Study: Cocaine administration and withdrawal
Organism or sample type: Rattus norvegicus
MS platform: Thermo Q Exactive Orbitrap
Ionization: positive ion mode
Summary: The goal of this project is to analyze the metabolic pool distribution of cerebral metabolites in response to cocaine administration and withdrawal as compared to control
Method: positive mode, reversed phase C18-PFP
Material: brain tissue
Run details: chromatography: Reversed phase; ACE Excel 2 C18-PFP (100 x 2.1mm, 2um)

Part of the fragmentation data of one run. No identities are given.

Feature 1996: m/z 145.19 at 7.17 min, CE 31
strong (>30%): 127.02
medium (5-30%): 101.97 99.09 85.16
weak (<5%): 103.19 98.19

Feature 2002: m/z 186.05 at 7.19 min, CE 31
strong (>30%): 170.02 169.02 168.29 167.12
medium (5-30%): 157.08 151.11 149.11 142.89 140.13 139.11 123.10 119.98 110.18 104.12 95.12 77.16
weak (<5%): 158.17 153.02 138.13 126.15 125.10 111.10 100.05 97.14

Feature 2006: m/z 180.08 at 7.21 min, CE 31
strong (>30%): 163.15 162.05 152.09 151.02 134.09 133.11
medium (5-30%): 161.08 145.12 135.11 132.33 123.14 105.12
weak (<5%): 180.16 165.14 153.06 150.15 147.05 138.14 137.14 120.31 112.19

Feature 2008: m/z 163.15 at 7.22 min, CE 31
strong (>30%): 145.97 107.05
medium (5-30%): 147.09 145.13 143.99 136.01 135.06 132.05 119.01 117.08 101.10 89.06
weak (<5%): 134.01 131.24 127.18 121.08 105.11 103.10

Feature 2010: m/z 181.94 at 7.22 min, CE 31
strong (>30%): 163.96 135.13 134.12 133.18
medium (5-30%): 163.27 154.16 136.11
weak (<5%): 165.05 162.03 153.14

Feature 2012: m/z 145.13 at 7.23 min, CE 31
strong (>30%): 127.02
medium (5-30%): 101.97 99.11 85.15
weak (<5%): 103.14 98.28

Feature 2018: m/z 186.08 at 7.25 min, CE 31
strong (>30%): 170.02 169.06 168.25 167.06
medium (5-30%): 157.08 150.96 142.87 139.13 123.17 120.09 110.15 104.06 95.00 77.14
weak (<5%): 158.17 149.19 141.12 140.13 138.02 126.21 125.12 111.10 100.03

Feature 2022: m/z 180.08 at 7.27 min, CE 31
strong (>30%): 163.04 162.03 150.94 134.15 133.12
medium (5-30%): 161.19 152.06 135.20 132.12
weak (<5%): 165.19 153.05 148.97 147.99 147.03 145.12 138.20 137.24 136.30 123.10 121.17 120.25 119.10 105.18

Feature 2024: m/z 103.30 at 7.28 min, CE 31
strong (>30%): 86.15 85.07
medium (5-30%): 75.18 74.16 71.12
weak (<5%): 103.16 59.09 58.16 57.13

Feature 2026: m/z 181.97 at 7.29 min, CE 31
strong (>30%): 163.98 135.14 134.12 133.09
medium (5-30%): 163.23 154.15 136.11
weak (<5%): 165.02 162.13 153.13

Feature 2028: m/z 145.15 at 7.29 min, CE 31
strong (>30%): 127.06
medium (5-30%): 101.99 99.10 85.12
weak (<5%): 126.15 103.16 98.26

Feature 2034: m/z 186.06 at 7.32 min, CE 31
strong (>30%): 170.10 169.09 168.25 167.06 110.09
medium (5-30%): 158.23 157.12 151.13 149.17 142.95 140.25 139.13 123.10 120.10 104.17 95.09 77.04
weak (<5%): 152.99 150.24 141.13 138.15 129.16 126.15 125.08 111.18 100.08 97.07

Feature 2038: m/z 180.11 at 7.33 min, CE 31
strong (>30%): 163.12 162.02 152.11 150.95 134.12 133.14
medium (5-30%): 161.22 145.01 137.11 135.12 132.22 105.12
weak (<5%): 165.18 160.41 153.13 148.97 147.03 139.17 138.15 123.20 121.22 120.09

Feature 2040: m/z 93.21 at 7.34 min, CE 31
strong (>30%): 75.12
medium (5-30%): 57.10

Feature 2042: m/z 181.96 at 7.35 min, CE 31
strong (>30%): 163.99 135.13 134.16 133.16
medium (5-30%): 163.27 154.17 136.19
weak (<5%): 165.06 162.10 153.15 123.16 105.16

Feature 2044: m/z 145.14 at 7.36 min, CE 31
strong (>30%): 127.03
medium (5-30%): 101.99 99.07 85.10
weak (<5%): 103.11 98.17

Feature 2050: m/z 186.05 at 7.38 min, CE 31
strong (>30%): 170.08 169.01 168.26 167.10 110.12
medium (5-30%): 158.22 157.11 153.06 151.01 149.15 142.93 140.17 139.14 123.11 120.11 104.09 95.09 77.11
weak (<5%): 141.10 138.19 126.17 125.15 111.12 109.34 100.13 97.07

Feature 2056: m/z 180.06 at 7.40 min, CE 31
strong (>30%): 163.06 162.01 151.01 134.14 133.09
medium (5-30%): 161.07 152.18 146.91 135.16 132.11 105.12
weak (<5%): 153.20 150.08 148.05 144.97 122.87 121.12 120.25 119.23

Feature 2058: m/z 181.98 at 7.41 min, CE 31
strong (>30%): 135.12 134.14 133.17
medium (5-30%): 164.00 163.24 154.17 136.10
weak (<5%): 165.08 161.99 153.11 140.10 105.12

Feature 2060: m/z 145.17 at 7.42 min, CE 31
strong (>30%): 127.05
medium (5-30%): 99.08 85.13
weak (<5%): 126.13 103.15 102.00 98.28

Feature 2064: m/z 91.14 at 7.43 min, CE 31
strong (>30%): 73.20
medium (5-30%): 72.51 63.12
weak (<5%): 91.14 74.00 59.12

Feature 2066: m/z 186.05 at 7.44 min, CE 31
strong (>30%): 170.01 169.08 168.21 167.07 110.10
medium (5-30%): 158.17 157.06 151.17 149.09 143.05 142.43 139.15 123.15 120.09 111.18 104.13 95.08 77.15
weak (<5%): 153.14 150.52 141.04 140.09 138.14 126.22 125.14 97.22

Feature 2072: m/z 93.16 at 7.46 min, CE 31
strong (>30%): 75.16
medium (5-30%): 57.11

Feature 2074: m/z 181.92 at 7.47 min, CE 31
strong (>30%): 135.11 134.13 133.10
medium (5-30%): 163.99 163.08 154.07 136.19
weak (<5%): 165.09 162.00 161.11 153.10 149.04 123.15

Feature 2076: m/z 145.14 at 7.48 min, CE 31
strong (>30%): 127.03
medium (5-30%): 99.11 85.14
weak (<5%): 103.20 102.09 98.12

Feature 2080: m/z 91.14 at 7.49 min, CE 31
strong (>30%): 73.11
weak (<5%): 72.20

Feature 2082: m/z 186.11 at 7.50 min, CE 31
strong (>30%): 170.03 169.07 168.30 167.12 110.10
medium (5-30%): 158.13 157.05 151.14 149.16 142.96 140.11 139.12 123.15 120.12 104.14 95.00 77.17
weak (<5%): 153.03 138.14 126.19 125.17 111.10 109.19 107.14 100.18
